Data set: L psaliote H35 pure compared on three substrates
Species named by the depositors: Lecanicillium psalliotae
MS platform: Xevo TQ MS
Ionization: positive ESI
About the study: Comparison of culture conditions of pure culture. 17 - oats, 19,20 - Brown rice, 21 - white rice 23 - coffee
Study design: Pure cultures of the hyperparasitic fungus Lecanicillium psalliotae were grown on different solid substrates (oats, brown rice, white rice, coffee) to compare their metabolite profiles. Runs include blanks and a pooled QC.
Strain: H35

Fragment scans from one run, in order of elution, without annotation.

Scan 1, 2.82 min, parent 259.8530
133.000 = 100
204.949 = 41
222.962 = 25
134.994 = 14
216.053 = 13
160.957 = 11
227.058 = 8
204.963 = 8
118.995 = 8
120.901 = 7

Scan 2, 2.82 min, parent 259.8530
204.950 = 100
132.999 = 69
222.960 = 30
134.998 = 21
160.955 = 18
176.932 = 16
220.973 = 14
160.968 = 10
157.928 = 9
241.193 = 8

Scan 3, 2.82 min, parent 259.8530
204.950 = 100
133.001 = 97
222.960 = 30
160.961 = 14
176.930 = 14
100.019 = 13
160.907 = 10
219.991 = 10
196.970 = 9
118.087 = 8

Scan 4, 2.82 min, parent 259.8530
204.945 = 100
133.002 = 87
222.960 = 32
178.916 = 15
178.968 = 13
242.111 = 13
179.968 = 10
221.983 = 10
171.854 = 8
157.047 = 7

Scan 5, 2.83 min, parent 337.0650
297.133 = 100
298.148 = 86
217.867 = 74
219.859 = 68
269.035 = 59
238.936 = 55
291.836 = 55
256.870 = 51
256.955 = 48
247.247 = 47

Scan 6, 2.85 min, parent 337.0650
232.875 = 100
255.833 = 45
160.967 = 42
253.065 = 33
226.070 = 30
321.189 = 27
244.858 = 22
225.950 = 21
149.022 = 21
257.137 = 21

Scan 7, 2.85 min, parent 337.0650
303.180 = 100
149.135 = 94
280.974 = 85
303.195 = 78
224.885 = 66
172.863 = 64
209.009 = 62
282.148 = 49
281.043 = 46
284.148 = 43

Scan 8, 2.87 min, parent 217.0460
133.926 = 100
96.961 = 80
178.010 = 73
201.038 = 49
188.813 = 43
143.021 = 40
201.083 = 39
91.055 = 29
201.053 = 27
57.900 = 24

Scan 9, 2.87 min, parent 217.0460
178.013 = 100
133.925 = 79
137.987 = 38
199.026 = 29
92.901 = 28
96.961 = 25
142.062 = 23
160.002 = 22
201.032 = 21
135.924 = 19

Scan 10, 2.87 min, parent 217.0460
133.931 = 100
178.010 = 68
183.939 = 64
96.960 = 30
201.091 = 21
138.965 = 13
201.051 = 11
178.954 = 11
92.894 = 10
135.932 = 8

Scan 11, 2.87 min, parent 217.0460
133.929 = 100
178.014 = 98
201.044 = 53
134.920 = 53
137.985 = 47
135.927 = 41
160.000 = 40
181.040 = 40
173.053 = 38
178.071 = 35

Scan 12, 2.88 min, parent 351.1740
292.928 = 100
271.149 = 87
313.211 = 66
268.903 = 64
54.952 = 61
218.891 = 60
292.957 = 48
312.177 = 48
153.896 = 46
242.828 = 46
